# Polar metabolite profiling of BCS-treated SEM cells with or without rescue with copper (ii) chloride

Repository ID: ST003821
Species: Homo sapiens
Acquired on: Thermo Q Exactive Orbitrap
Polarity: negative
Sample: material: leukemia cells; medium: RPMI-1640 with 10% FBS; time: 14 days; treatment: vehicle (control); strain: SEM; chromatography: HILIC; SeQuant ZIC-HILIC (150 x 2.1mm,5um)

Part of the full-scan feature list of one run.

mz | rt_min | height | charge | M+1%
465.019 | 2.16 | 1.9e5 | - | -
136.017 | 2.16 | 1.6e5 | - | -
497.182 | 2.16 | 1.5e5 | - | -
291.124 | 2.16 | 1.4e5 | - | -
315.161 | 2.16 | 1.3e5 | - | -
167.108 | 2.16 | 1.3e5 | - | -
318.056 | 2.16 | 1.1e5 | - | -
113.061 | 2.16 | 1.1e5 | - | -
334.033 | 2.16 | 1.1e5 | - | -
224.039 | 2.18 | 4.7e5 | 1 | 13
349.992 | 2.18 | 1.7e5 | - | -
307.112 | 2.18 | 1.2e5 | - | -
393.982 | 2.18 | 1.6e6 | 1 | 11
195.030 | 2.18 | 1.1e6 | 1 | 9
185.118 | 2.18 | 3.0e5 | - | -
197.009 | 2.18 | 1.6e5 | - | -
335.041 | 2.18 | 1.4e5 | - | -
183.005 | 2.18 | 1.3e5 | - | -
196.008 | 2.18 | 1.0e5 | - | -
361.166 | 2.20 | 6.3e5 | 1 | 22
527.007 | 2.20 | 1.7e5 | - | -
389.126 | 2.20 | 1.4e5 | 1 | 16
489.026 | 2.20 | 1.3e5 | - | -
483.261 | 2.20 | 1.0e5 | - | -
182.038 | 2.21 | 9.6e5 | - | -
448.307 | 2.21 | 5.8e5 | 1 | 31
571.220 | 2.21 | 4.0e5 | 1 | 38
356.027 | 2.21 | 3.2e5 | 1 | 22
225.008 | 2.21 | 3.1e5 | - | -
184.035 | 2.21 | 3.1e5 | - | -
251.997 | 2.21 | 3.0e5 | - | -
184.017 | 2.21 | 2.9e5 | - | -
321.001 | 2.21 | 2.7e5 | - | -
275.165 | 2.21 | 2.3e5 | - | -
289.932 | 2.21 | 1.9e5 | - | -
233.039 | 2.21 | 1.8e5 | - | -
268.073 | 2.21 | 1.8e5 | - | -
145.124 | 2.21 | 1.7e5 | - | -
187.007 | 2.21 | 1.5e5 | - | -
199.983 | 2.21 | 1.3e5 | - | -
213.113 | 2.21 | 1.3e5 | - | -
197.082 | 2.21 | 1.3e5 | - | -
261.946 | 2.21 | 1.0e5 | - | -
295.898 | 2.22 | 8.1e5 | - | -
304.040 | 2.22 | 2.6e5 | - | -
235.061 | 2.22 | 1.2e5 | - | -
312.055 | 2.23 | 1.8e6 | - | -
297.062 | 2.23 | 9.2e5 | 1 | 15
178.010 | 2.23 | 8.7e5 | - | -
413.064 | 2.23 | 5.7e5 | 1 | 23
177.056 | 2.23 | 3.4e5 | - | -
366.063 | 2.23 | 3.1e5 | 1 | 25
260.050 | 2.23 | 3.1e5 | - | -
297.895 | 2.23 | 3.0e5 | - | -
159.103 | 2.23 | 2.7e5 | - | -
322.074 | 2.23 | 2.4e5 | 1 | 30
194.989 | 2.23 | 1.8e5 | - | -
150.015 | 2.23 | 1.7e5 | - | -
345.099 | 2.23 | 1.4e5 | - | -
369.074 | 2.23 | 1.1e5 | - | -
521.994 | 2.23 | 1.0e5 | - | -
517.989 | 2.25 | 2.2e5 | 1 | 25
330.012 | 2.25 | 1.2e5 | - | -
366.023 | 2.25 | 1.1e5 | - | -
145.087 | 2.26 | 4.9e5 | - | -
193.014 | 2.26 | 4.5e5 | - | -
182.989 | 2.26 | 3.6e5 | - | -
268.065 | 2.26 | 2.5e5 | - | -
285.052 | 2.26 | 2.3e5 | - | -
265.029 | 2.26 | 2.2e5 | - | -
201.981 | 2.26 | 2.2e5 | - | -
391.140 | 2.26 | 2.1e5 | 1 | 20
239.140 | 2.26 | 1.6e5 | - | -
165.092 | 2.26 | 1.4e5 | - | -
211.025 | 2.26 | 1.3e5 | - | -
100.986 | 2.26 | 1.2e5 | - | -
536.044 | 2.26 | 1.2e5 | - | -
551.939 | 2.26 | 1.2e5 | - | -
191.071 | 2.26 | 1.1e5 | - | -
475.987 | 2.26 | 1.0e5 | - | -
375.146 | 2.27 | 9.4e5 | 1 | 25
237.125 | 2.27 | 4.7e5 | 1 | 13
646.988 | 2.27 | 1.6e5 | - | -
345.135 | 2.27 | 1.1e5 | - | -
171.103 | 2.28 | 1.4e6 | 1 | 11
149.025 | 2.28 | 1.1e6 | - | -
175.098 | 2.28 | 8.5e5 | - | -
515.192 | 2.28 | 4.9e5 | 1 | 40
228.161 | 2.28 | 4.7e5 | - | -
207.012 | 2.28 | 4.1e5 | - | -
368.002 | 2.28 | 3.7e5 | 1 | 15
449.049 | 2.28 | 3.5e5 | 1 | 26
181.087 | 2.28 | 3.2e5 | - | -
317.103 | 2.28 | 2.8e5 | 1 | 23
199.077 | 2.28 | 2.5e5 | - | -
127.076 | 2.28 | 2.4e5 | - | -
446.972 | 2.28 | 2.1e5 | - | -
376.050 | 2.28 | 1.5e5 | 1 | 16
431.229 | 2.28 | 1.5e5 | - | -
335.114 | 2.28 | 1.3e5 | - | -
